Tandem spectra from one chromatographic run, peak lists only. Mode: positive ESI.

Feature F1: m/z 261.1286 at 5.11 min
M/Z | 261.1308 | 259.1710 | 134.9747 | 259.0814 | 259.1123 | 259.2777 | 220.0474 | 144.1095 | 153.0359 | 216.9026
norm. int. | 999 | 154 | 111 | 111 | 109 | 91 | 85 | 83 | 78 | 76

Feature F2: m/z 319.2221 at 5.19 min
M/Z | 319.2215 | 193.0850 | 301.2135 | 299.1980 | 264.9970 | 317.2108 | 173.0943 | 107.0542 | 300.2073 | 109.1005
norm. int. | 999 | 279 | 207 | 203 | 137 | 135 | 120 | 118 | 113 | 111

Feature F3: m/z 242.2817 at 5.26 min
M/Z | 242.2843 | 235.8087 | 196.9320 | 124.9196 | 209.1853 | 162.9763 | 185.0376 | 183.1285 | 240.1592 | 186.9866
norm. int. | 999 | 107 | 95 | 93 | 93 | 92 | 92 | 90 | 88 | 85

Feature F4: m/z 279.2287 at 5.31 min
M/Z | 279.2320 | 109.1033 | 223.1727 | 277.2161 | 173.1317 | 209.1535 | 177.1251 | 191.1447 | 123.1176 | 195.1384
norm. int. | 999 | 343 | 274 | 270 | 259 | 219 | 139 | 139 | 137 | 127

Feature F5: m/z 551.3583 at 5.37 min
M/Z | 551.3627 | 295.1568 | 263.1303 | 313.1696 | 296.1602 | 299.1596 | 265.1500 | 281.1395 | 282.1463 | 264.1315
norm. int. | 999 | 932 | 551 | 257 | 214 | 137 | 114 | 113 | 109 | 102

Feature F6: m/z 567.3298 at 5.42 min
M/Z | 279.1927 | 567.3323 | 279.1028 | 535.3072 | 536.3137 | 297.1129 | 309.2022 | 280.1982 | 298.1208 | 165.0382
norm. int. | 999 | 865 | 773 | 496 | 385 | 333 | 310 | 258 | 238 | 219

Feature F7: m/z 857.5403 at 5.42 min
M/Z | 301.1754 | 857.5459 | 302.1773 | 579.3612 | 580.3616 | 573.3521 | 343.2015 | 519.3384 | 337.1667 | 551.3644
norm. int. | 999 | 320 | 232 | 86 | 86 | 70 | 63 | 63 | 61 | 58

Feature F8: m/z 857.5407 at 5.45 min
M/Z | 301.1740 | 857.5464 | 302.1787 | 579.3615 | 295.1633 | 580.3533 | 598.3260 | 557.3651 | 605.3795 | 329.0881
norm. int. | 999 | 436 | 236 | 168 | 88 | 81 | 77 | 71 | 68 | 59

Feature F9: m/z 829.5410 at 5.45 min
M/Z | 573.3417 | 574.3416 | 301.1743 | 579.3584 | 575.3530 | 415.2028 | 572.1943 | 335.1561 | 313.1789 | 542.3240
norm. int. | 999 | 679 | 409 | 255 | 160 | 92 | 78 | 77 | 75 | 73

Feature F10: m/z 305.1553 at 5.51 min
M/Z | 305.1553 | 303.1186 | 121.1072 | 155.1113 | 171.1046 | 175.1531 | 303.2321 | 226.1325 | 279.1046 | 222.1755
norm. int. | 999 | 177 | 116 | 116 | 112 | 110 | 106 | 100 | 98 | 96

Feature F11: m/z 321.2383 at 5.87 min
M/Z | 321.2406 | 319.2223 | 231.1222 | 249.0767 | 283.2032 | 263.0502 | 301.2160 | 187.1465 | 209.1504 | 127.1089
norm. int. | 999 | 134 | 81 | 76 | 75 | 70 | 70 | 68 | 68 | 67

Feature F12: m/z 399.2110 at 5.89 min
M/Z | 399.2133 | 321.2391 | 322.2448 | 162.0305 | 351.1859 | 397.3062 | 320.1988 | 164.9698 | 174.0381 | 282.8912
norm. int. | 999 | 445 | 153 | 117 | 117 | 106 | 98 | 90 | 89 | 85

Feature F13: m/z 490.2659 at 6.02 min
M/Z | 490.2694 | 487.2671 | 420.8884 | 485.8052 | 488.4364 | 383.1602 | 406.1751 | 413.2674 | 220.9375 | 213.0920
norm. int. | 999 | 170 | 82 | 74 | 74 | 70 | 65 | 63 | 60 | 58

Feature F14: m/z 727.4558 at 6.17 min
M/Z | 727.4583 | 226.9594 | 631.0178 | 209.1126 | 635.3949 | 502.8083 | 601.1284 | 623.3073 | 455.3148 | 622.2692
norm. int. | 999 | 81 | 59 | 54 | 54 | 53 | 51 | 51 | 48 | 48

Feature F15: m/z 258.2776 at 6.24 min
M/Z | 258.2790 | 256.2599 | 239.0947 | 256.2941 | 123.1216 | 228.1149 | 131.0110 | 52.9783 | 226.0635 | 147.1188
norm. int. | 999 | 144 | 126 | 126 | 65 | 65 | 64 | 59 | 59 | 57

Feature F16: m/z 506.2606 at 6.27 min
M/Z | 506.2633 | 192.1034 | 193.1125 | 164.1016 | 182.0146 | 177.1129 | 270.0454 | 95.9127 | 267.1696 | 449.7876
norm. int. | 999 | 71 | 48 | 40 | 39 | 33 | 28 | 27 | 27 | 27

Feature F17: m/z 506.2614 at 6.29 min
M/Z | 506.2644 | 164.1075 | 192.1016 | 166.0877 | 165.1082 | 434.2465 | 435.2426 | 440.1726 | 149.0932 | 448.3037
norm. int. | 999 | 42 | 32 | 15 | 13 | 13 | 13 | 11 | 11 | 11

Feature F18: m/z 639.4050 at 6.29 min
M/Z | 639.4101 | 303.1355 | 288.9209 | 184.0750 | 156.0773 | 419.2325 | 527.3256 | 365.0612 | 215.0869 | 126.0610
norm. int. | 999 | 42 | 36 | 33 | 32 | 32 | 32 | 31 | 31 | 29

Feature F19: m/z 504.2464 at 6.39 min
M/Z | 504.2501 | 486.3516 | 502.3733 | 359.2091 | 444.2379 | 485.3497 | 177.1165 | 445.2382
norm. int. | 999 | 7 | 7 | 6 | 6 | 6 | 5 | 5

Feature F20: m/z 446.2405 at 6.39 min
M/Z | 446.2421 | 371.6836 | 377.1792 | 443.7779 | 429.2455 | 444.2950 | 316.8488 | 265.9660 | 207.9743 | 428.2277
norm. int. | 999 | 41 | 40 | 39 | 38 | 38 | 38 | 37 | 36 | 36

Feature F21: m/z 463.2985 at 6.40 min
M/Z | 463.3015 | 337.1597 | 255.1529 | 460.2542 | 235.1328 | 302.1858 | 424.2625 | 171.0211 | 258.8508 | 333.3438
norm. int. | 999 | 104 | 57 | 52 | 51 | 51 | 51 | 47 | 47 | 47

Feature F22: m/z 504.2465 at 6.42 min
M/Z | 504.2501 | 444.2266 | 485.3420
norm. int. | 999 | 12 | 5

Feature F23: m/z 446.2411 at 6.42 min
M/Z | 446.2434 | 203.9187 | 290.7952 | 399.0678 | 414.4730 | 214.0892 | 401.8478 | 130.0605 | 192.0188 | 134.9677
norm. int. | 999 | 18 | 17 | 17 | 17 | 16 | 16 | 16 | 16 | 15

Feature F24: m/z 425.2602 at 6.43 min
M/Z | 392.2351 | 169.0409 | 168.0572 | 393.2366 | 394.2302 | 171.0360 | 170.0529 | 425.2592 | 395.2374 | 359.2162
norm. int. | 999 | 610 | 358 | 309 | 301 | 259 | 236 | 175 | 139 | 131

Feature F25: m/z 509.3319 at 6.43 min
M/Z | 506.2462 | 507.3285 | 507.2486 | 509.3330 | 243.1253 | 142.0574 | 171.0632 | 505.2520 | 447.2274
norm. int. | 999 | 993 | 725 | 143 | 53 | 51 | 49 | 45 | 41

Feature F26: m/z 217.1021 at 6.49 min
M/Z | 217.1043 | 168.1002 | 211.0601 | 215.0865 | 180.1182 | 177.1019 | 176.9377 | 186.1069 | 106.0369 | 135.1132
norm. int. | 999 | 186 | 178 | 150 | 101 | 100 | 84 | 83 | 75 | 75

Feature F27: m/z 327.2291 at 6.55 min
M/Z | 267.2089 | 327.2319 | 268.2132 | 209.1318 | 173.1319 | 269.2140 | 211.1451 | 197.1328 | 141.0675 | 135.1180
norm. int. | 999 | 442 | 236 | 230 | 221 | 195 | 161 | 147 | 142 | 115

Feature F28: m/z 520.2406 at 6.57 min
M/Z | 520.2440 | 432.2115 | 518.2232 | 147.0488 | 511.9627 | 517.3786 | 349.1819 | 512.7465 | 498.4949 | 518.7036
norm. int. | 999 | 10 | 8 | 7 | 6 | 6 | 6 | 6 | 6 | 6

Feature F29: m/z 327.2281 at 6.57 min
M/Z | 267.2107 | 173.1299 | 327.2318 | 211.1454 | 159.1125 | 185.1316 | 209.1294 | 286.3092 | 239.1786 | 224.1552
norm. int. | 999 | 417 | 259 | 156 | 135 | 132 | 108 | 108 | 102 | 100

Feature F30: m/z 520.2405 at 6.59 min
M/Z | 520.2437 | 518.3729 | 460.2325 | 399.1316 | 503.9203 | 518.3196 | 503.3084 | 398.8255 | 485.2772 | 424.2546
norm. int. | 999 | 29 | 24 | 22 | 22 | 22 | 20 | 20 | 19 | 18

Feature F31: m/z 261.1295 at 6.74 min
M/Z | 261.1305 | 259.1182 | 259.2813 | 259.0787 | 259.1587 | 167.1417 | 227.0818 | 124.9968 | 188.0950 | 202.9958
norm. int. | 999 | 90 | 83 | 67 | 52 | 50 | 46 | 43 | 39 | 39

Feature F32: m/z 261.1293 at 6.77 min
M/Z | 261.1302 | 259.2833 | 162.9765 | 258.2760 | 259.1096 | 158.9341 | 212.1163 | 179.1820 | 208.1006 | 207.1726
norm. int. | 999 | 263 | 105 | 103 | 97 | 78 | 70 | 63 | 61 | 58

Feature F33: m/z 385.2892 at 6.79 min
M/Z | 385.2925 | 383.2770 | 261.0620 | 287.2023 | 383.1557 | 364.8780 | 370.8443 | 220.9372 | 304.9951 | 365.3116
norm. int. | 999 | 56 | 54 | 50 | 49 | 47 | 47 | 44 | 44 | 44

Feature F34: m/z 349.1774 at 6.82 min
M/Z | 349.1783 | 271.3224 | 132.8856 | 345.8909 | 162.0988 | 324.9204 | 287.1582 | 301.1731 | 326.1161 | 270.3195
norm. int. | 999 | 135 | 64 | 55 | 53 | 52 | 51 | 50 | 50 | 49

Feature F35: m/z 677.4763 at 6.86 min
M/Z | 349.1757 | 677.4803 | 350.1814 | 351.1817 | 238.0256 | 349.1185 | 348.7504 | 351.2151 | 390.0817 | 200.9510
norm. int. | 999 | 422 | 287 | 113 | 70 | 70 | 67 | 63 | 60 | 58

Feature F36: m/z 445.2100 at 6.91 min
M/Z | 340.1418 | 341.1478 | 267.8747 | 445.2081 | 386.4739 | 135.0047 | 352.0812 | 275.1088 | 323.1863 | 401.3173
norm. int. | 999 | 441 | 121 | 121 | 105 | 103 | 101 | 91 | 91 | 91

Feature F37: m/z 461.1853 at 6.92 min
M/Z | 356.1177 | 357.1213 | 358.1158 | 428.2158 | 461.1899 | 359.1168 | 339.1398
norm. int. | 999 | 186 | 67 | 49 | 46 | 43 | 42

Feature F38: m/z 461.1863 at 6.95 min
M/Z | 356.1179 | 357.1201 | 428.2080 | 429.2144 | 339.1335 | 461.1848 | 358.1163 | 459.2116 | 441.3211 | 133.0878
norm. int. | 999 | 188 | 174 | 151 | 138 | 85 | 69 | 69 | 46 | 42

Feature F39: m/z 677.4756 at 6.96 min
M/Z | 349.1763 | 350.1812 | 677.4803 | 570.3051 | 217.1024 | 442.9909 | 348.2760 | 349.2456 | 336.9260 | 567.0397
norm. int. | 999 | 321 | 181 | 60 | 56 | 56 | 54 | 49 | 48 | 48

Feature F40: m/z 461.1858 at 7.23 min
M/Z | 356.1169 | 357.1206 | 407.3268 | 420.0348 | 399.2844 | 381.2778 | 363.2716 | 271.2045 | 358.1229 | 365.2875
norm. int. | 999 | 350 | 105 | 103 | 89 | 87 | 84 | 72 | 72 | 61

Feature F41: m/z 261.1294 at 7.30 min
M/Z | 261.1317 | 259.2794 | 258.2748 | 259.1206 | 192.9355 | 237.0687 | 246.1792 | 259.0777 | 133.9799 | 159.0949
norm. int. | 999 | 178 | 120 | 79 | 68 | 64 | 61 | 60 | 59 | 59

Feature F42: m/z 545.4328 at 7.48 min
M/Z | 545.4349 | 543.2783 | 436.7707 | 119.0842 | 329.8575 | 392.7831 | 147.0174 | 279.1243 | 137.0591 | 467.7052
norm. int. | 999 | 98 | 96 | 82 | 82 | 72 | 71 | 71 | 69 | 69

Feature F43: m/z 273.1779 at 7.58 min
M/Z | 273.1799 | 230.2200 | 229.2125 | 271.0770 | 212.2084 | 271.1216 | 248.2302 | 146.1364 | 95.0901 | 207.1690
norm. int. | 999 | 303 | 141 | 55 | 54 | 49 | 47 | 47 | 38 | 35

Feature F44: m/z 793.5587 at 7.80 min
M/Z | 793.5677 | 226.9521 | 313.2661 | 210.9790 | 539.2745 | 789.5975 | 703.2957 | 173.1439 | 465.2728 | 763.8778
norm. int. | 999 | 113 | 78 | 51 | 50 | 49 | 48 | 46 | 46 | 46

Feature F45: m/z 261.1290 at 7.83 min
M/Z | 261.1294 | 259.2818 | 259.1115 | 259.0801 | 242.1053 | 111.0799 | 135.1111 | 175.7882 | 219.1006 | 236.9307
norm. int. | 999 | 123 | 73 | 64 | 60 | 57 | 55 | 55 | 49 | 46

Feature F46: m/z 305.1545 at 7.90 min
M/Z | 305.1583 | 303.1438 | 227.0913 | 205.1571 | 236.9801 | 280.8563 | 149.0249 | 223.1704 | 303.1114 | 109.0983
norm. int. | 999 | 86 | 83 | 80 | 79 | 76 | 69 | 69 | 69 | 64

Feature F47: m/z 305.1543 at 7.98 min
M/Z | 305.1584 | 303.1068 | 162.2079 | 107.9663 | 217.0936 | 71.9195 | 228.1363 | 267.8817 | 269.2287 | 161.1274
norm. int. | 999 | 160 | 68 | 65 | 55 | 53 | 53 | 49 | 48 | 47

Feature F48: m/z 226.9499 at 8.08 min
M/Z | 145.9324 | 111.1175 | 114.9600 | 149.9540 | 190.9444 | 124.0883 | 210.2226 | 139.9712 | 225.1543 | 143.9970
norm. int. | 999 | 968 | 859 | 827 | 827 | 780 | 780 | 765 | 749 | 734

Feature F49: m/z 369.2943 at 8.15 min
M/Z | 369.2971 | 365.2695 | 327.2337 | 333.2024 | 119.0874 | 139.1407 | 188.1062 | 301.1732 | 134.0883 | 281.1783
norm. int. | 999 | 77 | 72 | 70 | 66 | 65 | 64 | 64 | 62 | 62

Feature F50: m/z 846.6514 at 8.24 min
M/Z | 226.9498 | 159.1349 | 115.1096 | 209.0491 | 216.9289 | 714.8475 | 467.9589 | 488.7252 | 834.8492 | 164.9286
norm. int. | 999 | 683 | 644 | 592 | 579 | 565 | 552 | 539 | 539 | 526

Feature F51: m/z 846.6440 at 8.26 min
M/Z | 846.6531 | 843.5036 | 140.0812 | 745.3322 | 752.8166 | 841.7242 | 535.0807 | 378.9051 | 288.9280 | 707.3805
norm. int. | 999 | 919 | 809 | 793 | 777 | 761 | 729 | 698 | 666 | 619

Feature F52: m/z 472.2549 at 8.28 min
M/Z | 472.2552 | 436.2881 | 441.2493 | 265.9617 | 437.3002 | 176.1059 | 441.2836 | 396.1945 | 437.8036 | 166.0937
norm. int. | 999 | 125 | 112 | 103 | 94 | 86 | 70 | 69 | 62 | 59

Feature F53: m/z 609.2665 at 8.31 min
M/Z | 609.2698 | 531.2407 | 559.2389 | 550.2642 | 521.2496 | 577.2489 | 532.2426 | 591.2525 | 551.2688 | 560.2337
norm. int. | 999 | 135 | 111 | 85 | 83 | 73 | 69 | 63 | 62 | 53

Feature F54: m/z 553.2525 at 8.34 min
M/Z | 553.2542 | 551.3544 | 551.6277 | 384.2473 | 303.1523 | 419.1788 | 226.9533 | 288.9106 | 350.8839 | 259.8993
norm. int. | 999 | 338 | 103 | 76 | 66 | 65 | 60 | 59 | 57 | 54

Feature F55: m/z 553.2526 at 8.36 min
M/Z | 553.2539 | 551.3553 | 419.1826 | 550.6204 | 183.0957 | 341.6991 | 418.8825 | 536.2652 | 171.0682 | 306.8470
norm. int. | 999 | 168 | 57 | 56 | 27 | 26 | 26 | 24 | 24 | 24

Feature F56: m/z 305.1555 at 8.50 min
M/Z | 305.1578 | 303.1002 | 119.0875 | 152.9844 | 264.8055 | 223.0930 | 263.1209 | 236.9831 | 130.0379
norm. int. | 999 | 134 | 87 | 87 | 87 | 80 | 77 | 62 | 56

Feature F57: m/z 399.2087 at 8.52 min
M/Z | 399.2111 | 397.2507 | 314.0851 | 396.2940 | 156.1441 | 210.9646 | 251.2958 | 77.1036 | 177.1157 | 353.2029
norm. int. | 999 | 96 | 75 | 75 | 74 | 63 | 63 | 59 | 59 | 58

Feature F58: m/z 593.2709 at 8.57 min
M/Z | 593.2715 | 533.2544 | 505.2231 | 461.2296 | 492.2450 | 591.4835 | 562.8624 | 164.9207 | 473.2342 | 561.2500
norm. int. | 999 | 475 | 259 | 195 | 155 | 133 | 124 | 112 | 104 | 102

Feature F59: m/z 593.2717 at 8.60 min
M/Z | 593.2734 | 533.2522 | 590.4668 | 534.2505 | 460.2266 | 505.2246 | 591.4666 | 591.4482 | 565.2529 | 461.2290
norm. int. | 999 | 89 | 37 | 35 | 32 | 32 | 26 | 24 | 23 | 19

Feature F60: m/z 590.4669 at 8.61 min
M/Z | 533.2514 | 462.2359 | 587.3685 | 460.2215 | 505.2244 | 520.2374 | 590.4684 | 533.3412 | 444.1801 | 431.1930
norm. int. | 999 | 280 | 280 | 261 | 246 | 227 | 194 | 186 | 183 | 179

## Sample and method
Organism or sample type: Cyanobacteria
MS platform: maXis
Preparation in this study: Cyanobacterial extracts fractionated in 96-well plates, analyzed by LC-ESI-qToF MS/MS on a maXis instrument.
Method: LC-ESI-qToF MS/MS, maXis
Study: Cyanobacteria
Repository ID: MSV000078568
